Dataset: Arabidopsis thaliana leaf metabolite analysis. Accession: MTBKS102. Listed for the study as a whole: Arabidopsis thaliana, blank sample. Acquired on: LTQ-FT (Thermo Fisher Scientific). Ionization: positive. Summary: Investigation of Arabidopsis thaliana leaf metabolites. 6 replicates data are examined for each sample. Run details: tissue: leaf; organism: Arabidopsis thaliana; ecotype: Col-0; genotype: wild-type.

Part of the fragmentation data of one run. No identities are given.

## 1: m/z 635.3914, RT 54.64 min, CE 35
strong (>30%): 371.2131 343.1918 315.2363
medium (5-30%): 372.1485 344.2990 316.3589 287.1019
weak (<5%): 617.3092

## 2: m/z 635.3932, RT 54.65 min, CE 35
strong (>30%): 371.1931 343.1339 315.1814
medium (5-30%): 372.3264 344.2197 316.2351 287.1132
weak (<5%): 618.9709 617.1884 611.5578 583.4253 288.2471

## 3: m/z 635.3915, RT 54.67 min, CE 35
strong (>30%): 371.1754 343.1939 315.2003
medium (5-30%): 372.2483 344.2853 316.2840 287.2243
weak (<5%): 633.5297 288.1938

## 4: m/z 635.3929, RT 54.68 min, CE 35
strong (>30%): 371.2291 343.1555 315.1582
medium (5-30%): 372.3073 344.3148 316.1545 287.2997
weak (<5%): 612.1276 288.2149 275.2183

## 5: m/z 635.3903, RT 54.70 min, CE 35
strong (>30%): 371.1618 343.1982 315.2199
medium (5-30%): 372.1949 344.2335 316.2791 287.1249
weak (<5%): 618.1348 615.3066 288.1876

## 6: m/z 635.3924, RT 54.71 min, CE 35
strong (>30%): 371.2320 343.1977 315.1738
medium (5-30%): 372.1630 344.2331 316.3356 287.2345
weak (<5%): 618.7231 589.8538 588.9470 583.2280 288.2047

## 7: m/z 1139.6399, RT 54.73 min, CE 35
strong (>30%): 1122.6600 1121.6345 1082.6086 1081.6287
medium (5-30%): 1083.7549 1081.0270 1079.6418
weak (<5%): 1123.7180 1120.9003 1119.7083 1112.6506 1111.5972 1109.5266 1054.6071 1053.6472 1011.5487 1010.5939 914.5458

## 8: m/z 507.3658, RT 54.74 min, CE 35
strong (>30%): 251.1062 195.1613
medium (5-30%): 313.2061 252.2486 196.2018
weak (<5%): 499.9086 496.7351 489.3430 485.3896 475.9466 440.8927 438.8144 423.1110 351.3874 335.2793 314.1555 279.3448 229.1754

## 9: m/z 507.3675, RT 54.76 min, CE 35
strong (>30%): 251.1055 195.1056
medium (5-30%): 313.3341 252.1647 196.2024
weak (<5%): 505.3602 489.5010 464.8893 460.1497 448.2676 438.8092 434.1083 335.1718 314.3359 229.1697

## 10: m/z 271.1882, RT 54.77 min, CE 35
strong (>30%): 242.0563 229.9386 206.1561 203.8239
medium (5-30%): 254.1195 252.8849 244.0830 228.0857 224.9500 210.9738 202.9493 201.8191 179.2243 177.0116 168.0190 135.9676
weak (<5%): 243.0499 168.9943

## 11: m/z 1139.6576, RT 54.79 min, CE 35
strong (>30%): 1121.6044 1082.6034 1081.5442
medium (5-30%): 1122.6862 1083.7479 1079.6466 1010.6620
weak (<5%): 1123.7640 1112.4520 1111.7050 1109.7990 1093.1350 1065.4351 1054.5298 1053.6345 1051.6075 1011.7533 880.4172

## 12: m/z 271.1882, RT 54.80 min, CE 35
strong (>30%): 250.2370 242.0111 230.1055
medium (5-30%): 251.3058 243.7719 242.8522 215.1155 206.1259 204.1631 177.9550 167.1356
weak (<5%): 233.1080 213.1082 135.1418

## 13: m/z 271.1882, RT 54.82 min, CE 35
strong (>30%): 253.0917 241.9636 225.1374 209.1609 206.0541 203.9686
medium (5-30%): 256.1152 244.1194 231.1569 229.7500 228.8833 175.9306 164.9604 140.1280 135.1074
weak (<5%): 214.2277 169.1523

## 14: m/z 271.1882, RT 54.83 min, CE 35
strong (>30%): 243.9454 242.0420 204.0882
medium (5-30%): 254.2026 234.1540 231.1113 213.2374 210.0047 207.1532 205.9714 178.2253 176.2255 149.1024 140.1334
weak (<5%): 242.7966 229.9975 202.9729

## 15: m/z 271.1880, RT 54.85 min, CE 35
strong (>30%): 242.0843
medium (5-30%): 254.2692 244.2624 234.1046 229.9622 229.1418 214.1222 205.9957 204.0073 201.0303 180.0836 179.1175 176.0652 139.9201 138.1724
weak (<5%): 227.2105 224.9408 134.9852

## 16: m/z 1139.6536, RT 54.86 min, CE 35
strong (>30%): 1121.6515 1082.6188 1081.6069
medium (5-30%): 1122.6453 1079.7500
weak (<5%): 1120.9828 1119.7415 1112.8572 1111.6128 1109.6484 1083.6342 1079.0590 1054.6403 1053.6920 1011.6571 1010.5725 914.4692

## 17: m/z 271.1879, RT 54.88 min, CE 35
strong (>30%): 241.9700 215.0854
medium (5-30%): 253.1987 243.0370 229.7682 206.1228 204.0478 156.8216
weak (<5%): 244.2819 176.1281

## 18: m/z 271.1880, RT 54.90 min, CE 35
strong (>30%): 242.8660 242.1887 230.9325 205.9880 196.2244 173.1968
medium (5-30%): 253.2023 226.2050 203.9388 203.1364 166.8369 103.8525

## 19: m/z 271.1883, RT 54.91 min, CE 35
strong (>30%): 257.1297 242.9311 241.8936 204.1155 175.9901 167.1933
medium (5-30%): 245.1252 243.9728 230.0442 205.8873 170.0772 168.9938

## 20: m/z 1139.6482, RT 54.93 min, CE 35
strong (>30%): 1121.5983 1082.5842 1081.6205
medium (5-30%): 1122.5911 1080.9149 1079.6913
weak (<5%): 1119.6396 1112.7472 1111.6561 1109.6135 1083.6663 1054.6711 1053.5801 1011.6534 1010.6326 914.4530 879.5481

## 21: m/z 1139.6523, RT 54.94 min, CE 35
strong (>30%): 1121.6152 1082.5784 1081.5217
medium (5-30%): 1122.6403 1079.6852
weak (<5%): 1123.6042 1119.7975 1112.6921 1111.7161 1083.7344 1054.4686 1053.5281 1011.6821 1010.6561 914.4250 879.6084

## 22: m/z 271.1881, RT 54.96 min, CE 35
strong (>30%): 242.0307 204.1000
medium (5-30%): 255.0812 252.0332 243.9847 243.0798 215.1100 206.1306 200.9763 168.1922 166.1860 103.9738
weak (<5%): 139.9715 133.9520

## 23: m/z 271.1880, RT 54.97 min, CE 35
strong (>30%): 242.0444 206.1113
medium (5-30%): 246.8587 229.8301 227.2201 213.2390 205.2092 204.0253 175.9017 168.0611
weak (<5%): 87.9364

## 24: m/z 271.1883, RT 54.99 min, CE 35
strong (>30%): 241.9620 204.1657 177.1203
medium (5-30%): 243.1094 195.1523 166.0990 135.1581
weak (<5%): 227.1056

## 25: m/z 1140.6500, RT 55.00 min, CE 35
strong (>30%): 1122.6100 1121.5760 1082.6173 1081.6682
medium (5-30%): 1123.6116 1083.5608 1081.0399 1010.6780
weak (<5%): 1113.6008 1112.7188 1111.6360 1084.5828 1077.2253 1055.6848 1054.5455 1053.6093 1011.6613 914.3948

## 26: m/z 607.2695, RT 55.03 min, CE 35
strong (>30%): 395.2102
medium (5-30%): 396.2090 393.2507 363.1807
weak (<5%): 591.2046 575.2675 364.2147 265.2913 227.2389

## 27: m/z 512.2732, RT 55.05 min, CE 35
strong (>30%): 498.8582 494.9703 494.0275 492.8488 490.9151 489.7391 483.6508 471.7530 470.8221 469.7708 440.9479
medium (5-30%): 491.7606 488.5003 482.6663 481.4912 468.9481 466.7938 465.0342

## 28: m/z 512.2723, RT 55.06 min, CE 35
strong (>30%): 495.0527 492.0361 490.7595 482.1658 471.6743 470.7844 469.7702 469.0457 466.8705 465.8054 464.9378
medium (5-30%): 503.1467 499.8906 493.7639 489.9457 488.9009 480.9992 472.4837

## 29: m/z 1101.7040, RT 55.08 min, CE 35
strong (>30%): 1043.4757 665.2845
medium (5-30%): 1084.7279 1083.5852 892.3597 891.3815 666.2740 647.2433 607.3458 486.2734 485.3247
weak (<5%): 859.3436 834.5624 745.3354 648.3513 632.3198 504.2083 339.3045

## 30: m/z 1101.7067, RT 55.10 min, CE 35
strong (>30%): 1043.4014 665.2533
medium (5-30%): 1084.5946 1083.7058 1083.0073 1044.5770 892.3497 834.3256 666.2266 648.2225 647.2534 607.3160 504.3987 486.2786 485.2284 339.0964
weak (<5%): 632.3028 536.1685
